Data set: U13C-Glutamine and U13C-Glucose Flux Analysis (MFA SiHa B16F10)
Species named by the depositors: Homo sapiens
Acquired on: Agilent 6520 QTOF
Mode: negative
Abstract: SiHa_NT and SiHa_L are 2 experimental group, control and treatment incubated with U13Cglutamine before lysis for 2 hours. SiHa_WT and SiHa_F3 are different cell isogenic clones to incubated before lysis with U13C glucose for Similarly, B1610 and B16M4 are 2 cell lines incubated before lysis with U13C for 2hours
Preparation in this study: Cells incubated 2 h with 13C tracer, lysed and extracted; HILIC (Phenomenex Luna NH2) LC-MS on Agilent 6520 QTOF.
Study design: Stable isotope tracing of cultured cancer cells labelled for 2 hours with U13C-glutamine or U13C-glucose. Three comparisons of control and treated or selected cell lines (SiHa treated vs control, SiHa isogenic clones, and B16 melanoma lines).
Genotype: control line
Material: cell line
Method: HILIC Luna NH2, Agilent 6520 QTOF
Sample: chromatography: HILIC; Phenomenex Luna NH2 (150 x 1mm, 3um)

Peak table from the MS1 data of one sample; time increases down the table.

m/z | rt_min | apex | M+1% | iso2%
821.994 | 11.48 | 1.6e3 | - | -
634.921 | 11.48 | 1.6e3 | - | -
704.902 | 11.48 | 1.5e3 | - | -
982.974 | 11.48 | 1.4e3 | - | -
1020.959 | 11.48 | 1.2e3 | - | -
587.995 | 11.48 | 1.1e3 | - | -
526.980 | 11.50 | 3.4e3 | - | -
956.934 | 11.50 | 2.9e3 | - | -
705.974 | 11.50 | 1.3e3 | - | -
600.241 | 11.50 | 1.3e3 | - | -
544.109 | 11.50 | 1.2e3 | - | -
721.954 | 11.50 | 1.1e3 | - | -
958.925 | 11.50 | 1.1e3 | - | -
939.967 | 11.50 | 1.1e3 | - | -
537.015 | 11.52 | 2.3e3 | - | -
686.936 | 11.52 | 2.0e3 | - | -
860.968 | 11.52 | 1.9e3 | - | -
537.329 | 11.52 | 1.4e3 | - | -
790.912 | 11.52 | 1.3e3 | - | -
531.295 | 11.52 | 1.2e3 | - | -
507.296 | 11.52 | 1.2e3 | - | -
683.937 | 11.52 | 1.1e3 | - | -
313.141 | 11.52 | 1.1e3 | - | -
778.985 | 11.53 | 3.5e3 | - | -
548.954 | 11.53 | 1.6e3 | - | -
709.950 | 11.53 | 1.0e3 | - | -
692.956 | 11.55 | 2.5e3 | - | -
291.008 | 11.55 | 2.1e3 | - | -
772.978 | 11.55 | 1.6e3 | - | -
389.303 | 11.55 | 1.6e3 | - | -
1008.957 | 11.55 | 1.5e3 | - | -
289.061 | 11.55 | 1.5e3 | - | -
900.915 | 11.55 | 1.2e3 | - | -
446.975 | 11.55 | 1.2e3 | - | -
815.899 | 11.55 | 1.1e3 | - | -
717.031 | 11.55 | 1.1e3 | - | -
876.909 | 11.55 | 1.1e3 | - | -
857.952 | 11.55 | 1.1e3 | - | -
373.010 | 11.57 | 3.1e3 | - | -
630.951 | 11.57 | 1.7e3 | - | -
642.959 | 11.57 | 1.7e3 | - | -
601.930 | 11.57 | 1.2e3 | - | -
776.927 | 11.57 | 1.2e3 | - | -
962.922 | 11.57 | 1.1e3 | - | -
547.322 | 11.57 | 1.0e3 | - | -
651.906 | 11.57 | 1.0e3 | - | -
956.945 | 11.58 | 3.2e3 | - | -
690.981 | 11.58 | 2.5e3 | - | -
734.887 | 11.58 | 2.2e3 | - | -
272.101 | 11.58 | 1.5e3 | - | -
320.975 | 11.58 | 1.4e3 | - | -
672.953 | 11.58 | 1.3e3 | - | -
875.902 | 11.58 | 1.2e3 | - | -
777.920 | 11.58 | 1.1e3 | - | -
716.031 | 11.60 | 2.9e3 | - | -
511.322 | 11.60 | 2.1e3 | - | -
798.925 | 11.60 | 2.1e3 | - | -
814.893 | 11.60 | 2.1e3 | - | -
211.068 | 11.60 | 2.0e3 | - | -
868.909 | 11.60 | 1.5e3 | - | -
878.997 | 11.60 | 1.5e3 | - | -
896.892 | 11.60 | 1.4e3 | - | -
634.934 | 11.60 | 1.4e3 | - | -
353.144 | 11.60 | 1.2e3 | - | -
345.184 | 11.60 | 1.1e3 | - | -
455.013 | 11.62 | 2.5e3 | - | -
802.949 | 11.62 | 2.3e3 | 43 | -
884.949 | 11.62 | 1.9e3 | - | -
389.307 | 11.62 | 1.8e3 | - | -
880.926 | 11.62 | 1.6e3 | - | -
339.049 | 11.62 | 1.3e3 | - | -
619.020 | 11.62 | 1.3e3 | - | -
261.129 | 11.62 | 1.3e3 | - | -
446.970 | 11.62 | 1.2e3 | - | -
476.287 | 11.62 | 1.1e3 | - | -
508.290 | 11.62 | 1.0e3 | - | -
926.958 | 11.63 | 2.4e3 | - | -
938.968 | 11.63 | 2.4e3 | - | -
898.873 | 11.63 | 1.8e3 | - | -
553.033 | 11.63 | 1.8e3 | - | -
654.921 | 11.63 | 1.8e3 | - | -
880.935 | 11.63 | 1.6e3 | - | -
724.952 | 11.63 | 1.3e3 | - | -
503.301 | 11.63 | 1.3e3 | - | -
286.105 | 11.63 | 1.2e3 | - | -
799.918 | 11.63 | 1.1e3 | - | -
434.262 | 11.63 | 1.1e3 | - | -
830.915 | 11.63 | 1.1e3 | - | -
172.022 | 11.65 | 1.7e3 | - | -
695.921 | 11.65 | 1.3e3 | - | -
484.987 | 11.65 | 1.3e3 | - | -
958.943 | 11.65 | 1.2e3 | - | -
770.891 | 11.65 | 1.1e3 | - | -
414.251 | 11.65 | 1.1e3 | - | -
902.993 | 11.67 | 3.1e3 | 35 | -
510.024 | 11.67 | 2.4e3 | - | -
1020.967 | 11.67 | 1.4e3 | - | -
775.954 | 11.67 | 1.1e3 | - | -
648.913 | 11.67 | 1.1e3 | - | -
950.906 | 11.67 | 1.0e3 | - | -
721.942 | 11.67 | 1.0e3 | - | -
856.964 | 11.68 | 3.2e3 | - | -
874.907 | 11.68 | 3.1e3 | - | -
668.994 | 11.68 | 3.1e3 | - | -
732.891 | 11.68 | 2.2e3 | - | -
471.034 | 11.68 | 2.1e3 | - | -
984.990 | 11.68 | 2.0e3 | - | -
786.905 | 11.68 | 1.6e3 | - | -
576.996 | 11.68 | 1.6e3 | - | -
868.903 | 11.68 | 1.5e3 | - | -
794.915 | 11.68 | 1.3e3 | - | -
693.953 | 11.68 | 1.2e3 | - | -
653.928 | 11.68 | 1.1e3 | - | -
440.947 | 11.70 | 3.3e3 | - | -
428.021 | 11.70 | 2.9e3 | - | -
307.027 | 11.70 | 2.3e3 | - | -
275.107 | 11.70 | 1.6e3 | - | -
406.243 | 11.70 | 1.5e3 | - | -
643.378 | 11.70 | 1.5e3 | - | -
560.967 | 11.70 | 1.4e3 | - | -
635.035 | 11.70 | 1.3e3 | - | -
396.185 | 11.70 | 1.2e3 | - | -
958.934 | 11.70 | 1.2e3 | - | -
747.913 | 11.70 | 1.1e3 | - | -
346.019 | 11.72 | 3.4e3 | 35 | -
608.980 | 11.72 | 2.7e3 | 31 | -
736.918 | 11.72 | 1.7e3 | - | -
581.367 | 11.72 | 1.4e3 | - | -
763.954 | 11.72 | 1.3e3 | - | -
378.182 | 11.72 | 1.1e3 | - | -
502.290 | 11.72 | 1.0e3 | - | -
710.903 | 11.73 | 3.2e3 | 34 | -
412.996 | 11.73 | 1.9e3 | - | -
705.983 | 11.73 | 1.8e3 | - | -
494.997 | 11.73 | 1.7e3 | - | -
712.936 | 11.73 | 1.5e3 | - | -
1038.905 | 11.73 | 1.5e3 | - | -
730.909 | 11.73 | 1.3e3 | - | -
363.199 | 11.73 | 1.2e3 | - | -
852.884 | 11.73 | 1.0e3 | - | -
876.895 | 11.73 | 1.0e3 | - | -
844.959 | 11.75 | 3.5e3 | - | -
174.058 | 11.75 | 3.3e3 | - | -
491.298 | 11.75 | 1.7e3 | - | -
528.964 | 11.75 | 1.4e3 | - | -
600.951 | 11.75 | 1.3e3 | - | -
540.912 | 11.75 | 1.2e3 | - | -
407.245 | 11.75 | 1.1e3 | - | -
505.301 | 11.75 | 1.1e3 | - | -
350.107 | 11.75 | 1.1e3 | - | -
686.942 | 11.77 | 2.1e3 | - | -
650.893 | 11.77 | 1.9e3 | - | -
634.925 | 11.77 | 1.7e3 | - | -
868.914 | 11.77 | 1.6e3 | - | -
617.354 | 11.77 | 1.5e3 | - | -
518.962 | 11.77 | 1.2e3 | - | -
812.892 | 11.77 | 1.2e3 | - | -
177.036 | 11.78 | 3.1e3 | - | -
263.105 | 11.78 | 2.2e3 | - | -
697.984 | 11.78 | 1.8e3 | - | -
339.158 | 11.78 | 1.7e3 | - | -
601.935 | 11.78 | 1.2e3 | - | -
320.161 | 11.78 | 1.2e3 | - | -
468.269 | 11.78 | 1.1e3 | - | -
772.970 | 11.80 | 1.5e3 | - | -
353.139 | 11.80 | 1.4e3 | - | -
733.906 | 11.80 | 1.3e3 | - | -
527.320 | 11.80 | 1.3e3 | - | -
648.905 | 11.80 | 1.3e3 | - | -
717.923 | 11.80 | 1.2e3 | - | -
658.981 | 11.80 | 1.1e3 | - | -
450.279 | 11.80 | 1.0e3 | - | -
876.908 | 11.80 | 1.0e3 | - | -
224.023 | 11.82 | 3.5e3 | - | -
433.288 | 11.82 | 1.9e3 | - | -
984.982 | 11.82 | 1.5e3 | - | -
737.383 | 11.82 | 1.0e3 | - | -
613.923 | 11.82 | 1.0e3 | - | -
538.328 | 11.82 | 1.0e3 | - | -
708.919 | 11.83 | 1.8e3 | - | -
477.289 | 11.83 | 1.5e3 | - | -
673.371 | 11.83 | 1.4e3 | - | -
683.928 | 11.83 | 1.2e3 | - | -
682.944 | 11.83 | 1.2e3 | - | -
857.964 | 11.83 | 1.2e3 | - | -
164.978 | 11.83 | 1.1e3 | - | -
208.071 | 11.85 | 2.3e3 | - | -
704.905 | 11.85 | 1.9e3 | - | -
466.177 | 11.85 | 1.8e3 | - | -
630.953 | 11.85 | 1.6e3 | - | -
699.387 | 11.85 | 1.3e3 | - | -
575.319 | 11.85 | 1.2e3 | - | -
169.012 | 11.85 | 1.0e3 | - | -
361.190 | 11.87 | 1.8e3 | - | -
630.947 | 11.87 | 1.7e3 | - | -
406.240 | 11.87 | 1.5e3 | - | -
528.958 | 11.87 | 1.3e3 | - | -
772.982 | 11.87 | 1.3e3 | - | -
724.939 | 11.87 | 1.3e3 | - | -
793.897 | 11.87 | 1.2e3 | - | -
353.145 | 11.87 | 1.1e3 | - | -
349.192 | 11.87 | 1.1e3 | - | -
838.861 | 11.87 | 1.1e3 | - | -
519.327 | 11.88 | 2.5e3 | - | -
643.369 | 11.88 | 1.6e3 | - | -
495.300 | 11.88 | 1.6e3 | - | -
539.321 | 11.88 | 1.3e3 | - | -
768.921 | 11.88 | 1.2e3 | - | -
418.242 | 11.88 | 1.2e3 | - | -
304.169 | 11.88 | 1.1e3 | - | -
779.977 | 11.88 | 1.1e3 | - | -
313.142 | 11.88 | 1.1e3 | - | -
760.896 | 11.88 | 1.0e3 | - | -
670.884 | 11.88 | 1.0e3 | - | -
448.263 | 11.90 | 3.5e3 | - | -
146.028 | 11.90 | 3.2e3 | - | -
511.322 | 11.90 | 2.4e3 | - | -
628.901 | 11.90 | 2.0e3 | - | -
289.066 | 11.90 | 1.9e3 | - | -
544.930 | 11.90 | 1.9e3 | - | -
768.934 | 11.90 | 1.7e3 | - | -
382.200 | 11.90 | 1.7e3 | - | -
708.910 | 11.90 | 1.6e3 | - | -
503.294 | 11.90 | 1.3e3 | - | -
402.986 | 11.90 | 1.3e3 | - | -
446.965 | 11.90 | 1.2e3 | - | -
434.267 | 11.90 | 1.1e3 | - | -
425.239 | 11.90 | 1.1e3 | - | -
157.122 | 11.90 | 1.0e3 | - | -
259.116 | 11.92 | 3.5e3 | - | -
334.144 | 11.92 | 3.1e3 | - | -
956.943 | 11.92 | 3.0e3 | - | -
447.273 | 11.92 | 2.8e3 | - | -
716.925 | 11.92 | 2.5e3 | - | -
537.336 | 11.92 | 1.7e3 | - | -
404.231 | 11.92 | 1.7e3 | - | -
476.295 | 11.92 | 1.6e3 | - | -
465.278 | 11.92 | 1.6e3 | - | -
520.323 | 11.92 | 1.4e3 | - | -
712.942 | 11.92 | 1.3e3 | - | -
347.020 | 11.92 | 1.3e3 | - | -
672.956 | 11.92 | 1.3e3 | - | -
735.378 | 11.92 | 1.2e3 | - | -
517.302 | 11.92 | 1.2e3 | - | -
418.247 | 11.92 | 1.2e3 | - | -
547.316 | 11.92 | 1.2e3 | - | -
449.285 | 11.93 | 2.5e3 | - | -
377.189 | 11.93 | 2.3e3 | - | -
493.309 | 11.93 | 2.3e3 | - | -
796.948 | 11.93 | 2.2e3 | - | -
235.111 | 11.93 | 2.1e3 | - | -
686.935 | 11.93 | 1.7e3 | - | -
392.281 | 11.93 | 1.5e3 | - | -
462.274 | 11.93 | 1.4e3 | - | -
363.202 | 11.93 | 1.3e3 | - | -
699.396 | 11.93 | 1.3e3 | - | -
434.258 | 11.93 | 1.2e3 | - | -
509.294 | 11.93 | 1.0e3 | - | -
277.121 | 11.95 | 2.9e3 | - | -
291.103 | 11.95 | 2.6e3 | - | -
610.951 | 11.95 | 1.6e3 | - | -
435.270 | 11.95 | 1.6e3 | - | -
818.914 | 11.95 | 1.5e3 | - | -
507.300 | 11.95 | 1.5e3 | - | -
537.017 | 11.95 | 1.4e3 | - | -
505.997 | 11.95 | 1.4e3 | - | -
490.290 | 11.95 | 1.4e3 | - | -
682.960 | 11.95 | 1.3e3 | - | -
291.010 | 11.95 | 1.3e3 | - | -
505.295 | 11.95 | 1.3e3 | - | -
194.057 | 11.95 | 1.2e3 | - | -
531.298 | 11.95 | 1.2e3 | - | -
683.937 | 11.95 | 1.1e3 | - | -
325.094 | 11.95 | 1.0e3 | - | -
463.283 | 11.97 | 2.0e3 | - | -
420.241 | 11.97 | 1.9e3 | - | -
607.376 | 11.97 | 1.6e3 | - | -
435.274 | 11.97 | 1.6e3 | - | -
270.102 | 11.97 | 1.6e3 | - | -
306.147 | 11.97 | 1.5e3 | - | -
320.165 | 11.97 | 1.4e3 | - | -
261.126 | 11.97 | 1.4e3 | - | -
662.898 | 11.97 | 1.1e3 | - | -
521.312 | 11.97 | 1.1e3 | - | -
489.295 | 11.98 | 2.0e3 | - | -
433.285 | 11.98 | 1.9e3 | - | -
318.149 | 11.98 | 1.6e3 | - | -
535.321 | 11.98 | 1.5e3 | - | -
492.292 | 11.98 | 1.5e3 | - | -
533.315 | 11.98 | 1.3e3 | - | -
599.950 | 11.98 | 1.3e3 | - | -
553.035 | 11.98 | 1.2e3 | - | -
651.902 | 11.98 | 1.2e3 | - | -
487.284 | 11.98 | 1.1e3 | - | -
838.874 | 11.98 | 1.1e3 | - | -
264.015 | 11.98 | 1.1e3 | - | -
701.382 | 11.98 | 1.0e3 | - | -
494.302 | 12.00 | 3.3e3 | - | -
710.896 | 12.00 | 2.7e3 | - | -
461.287 | 12.00 | 2.5e3 | - | -
572.924 | 12.00 | 1.4e3 | - | -
505.303 | 12.00 | 1.4e3 | - | -
609.354 | 12.00 | 1.3e3 | - | -
319.146 | 12.00 | 1.2e3 | - | -
706.897 | 12.00 | 1.1e3 | - | -
475.300 | 12.02 | 2.8e3 | - | -
432.262 | 12.02 | 2.1e3 | - | -
202.053 | 12.02 | 2.0e3 | - | -
496.284 | 12.02 | 1.4e3 | - | -
733.900 | 12.02 | 1.3e3 | - | -
699.385 | 12.02 | 1.3e3 | - | -
510.297 | 12.02 | 1.3e3 | - | -
648.906 | 12.02 | 1.2e3 | - | -
609.363 | 12.02 | 1.1e3 | - | -
748.913 | 12.02 | 1.1e3 | - | -
446.258 | 12.02 | 1.1e3 | - | -
709.355 | 12.02 | 1.0e3 | - | -
546.915 | 12.02 | 1.0e3 | - | -
211.069 | 12.03 | 1.9e3 | - | -
622.911 | 12.03 | 1.8e3 | - | -
551.326 | 12.03 | 1.5e3 | - | -
469.284 | 12.03 | 1.5e3 | - | -
617.363 | 12.03 | 1.1e3 | - | -
468.273 | 12.03 | 1.1e3 | - | -
201.024 | 12.03 | 1.1e3 | - | -
525.312 | 12.03 | 1.1e3 | - | -
659.363 | 12.03 | 1.0e3 | - | -
533.984 | 12.05 | 1.8e3 | - | -
420.235 | 12.05 | 1.6e3 | - | -
407.157 | 12.05 | 1.5e3 | - | -
860.976 | 12.05 | 1.5e3 | - | -
136.938 | 12.05 | 1.3e3 | - | -
756.860 | 12.05 | 1.2e3 | - | -
517.298 | 12.05 | 1.2e3 | - | -
412.995 | 12.07 | 1.7e3 | - | -
235.110 | 12.07 | 1.5e3 | - | -
248.053 | 12.07 | 1.4e3 | - | -
450.278 | 12.07 | 1.2e3 | - | -
473.282 | 12.07 | 1.1e3 | - | -
306.153 | 12.08 | 1.3e3 | - | -
770.866 | 12.08 | 1.2e3 | - | -
643.373 | 12.08 | 1.2e3 | - | -
434.252 | 12.08 | 1.1e3 | - | -
628.898 | 12.10 | 2.2e3 | - | -
330.993 | 12.10 | 1.5e3 | - | -
392.287 | 12.10 | 1.5e3 | - | -
465.273 | 12.10 | 1.2e3 | - | -
821.990 | 12.10 | 1.1e3 | - | -
232.926 | 12.10 | 1.1e3 | - | -
654.922 | 12.12 | 1.8e3 | - | -
712.934 | 12.12 | 1.3e3 | - | -
651.895 | 12.12 | 1.0e3 | - | -
572.918 | 12.13 | 1.6e3 | - | -
600.237 | 12.13 | 1.5e3 | - | -
528.954 | 12.13 | 1.1e3 | 88 | -
768.905 | 12.15 | 1.2e3 | - | -
697.984 | 12.15 | 1.2e3 | - | -
423.996 | 12.15 | 1.2e3 | - | -
796.948 | 12.18 | 1.6e3 | - | -
600.230 | 12.18 | 1.3e3 | - | -
704.902 | 12.20 | 1.9e3 | - | -
386.941 | 12.20 | 1.8e3 | - | -
389.028 | 12.20 | 1.6e3 | - | -
630.946 | 12.20 | 1.6e3 | - | -
446.965 | 12.20 | 1.1e3 | - | -
792.897 | 12.22 | 2.6e3 | - | -
99.007 | 12.22 | 2.6e3 | - | -
720.944 | 12.22 | 2.4e3 | - | -
544.924 | 12.22 | 1.8e3 | - | -
610.953 | 12.22 | 1.4e3 | - | -
195.054 | 12.23 | 1.6e3 | - | -
202.051 | 12.23 | 1.5e3 | - | -
451.983 | 12.23 | 1.5e3 | - | -
610.942 | 12.23 | 1.2e3 | - | -
320.975 | 12.23 | 1.1e3 | - | -
716.038 | 12.23 | 1.1e3 | - | -
600.239 | 12.23 | 1.1e3 | - | -
736.911 | 12.23 | 1.0e3 | - | -
600.945 | 12.23 | 1.0e3 | - | -
604.940 | 12.25 | 1.9e3 | - | -
733.889 | 12.25 | 1.1e3 | - | -
384.953 | 12.27 | 1.6e3 | - | -
178.983 | 12.27 | 1.1e3 | - | -
715.034 | 12.28 | 3.0e3 | - | -
608.969 | 12.28 | 1.1e3 | - | -
560.946 | 12.28 | 1.0e3 | - | -
650.888 | 12.30 | 2.2e3 | - | -
314.968 | 12.30 | 1.1e3 | - | -
624.906 | 12.30 | 1.1e3 | - | -
730.889 | 12.30 | 1.0e3 | - | -
59.085 | 12.32 | 1.7e3 | - | -
396.967 | 12.32 | 1.3e3 | - | -
874.892 | 12.32 | 1.3e3 | - | -
528.957 | 12.33 | 1.4e3 | - | -
634.919 | 12.33 | 1.4e3 | - | -
604.931 | 12.33 | 1.4e3 | - | -
462.928 | 12.33 | 1.3e3 | - | -
258.986 | 12.35 | 3.3e3 | - | -
652.872 | 12.35 | 1.8e3 | 40 | -
235.179 | 12.35 | 1.8e3 | - | -
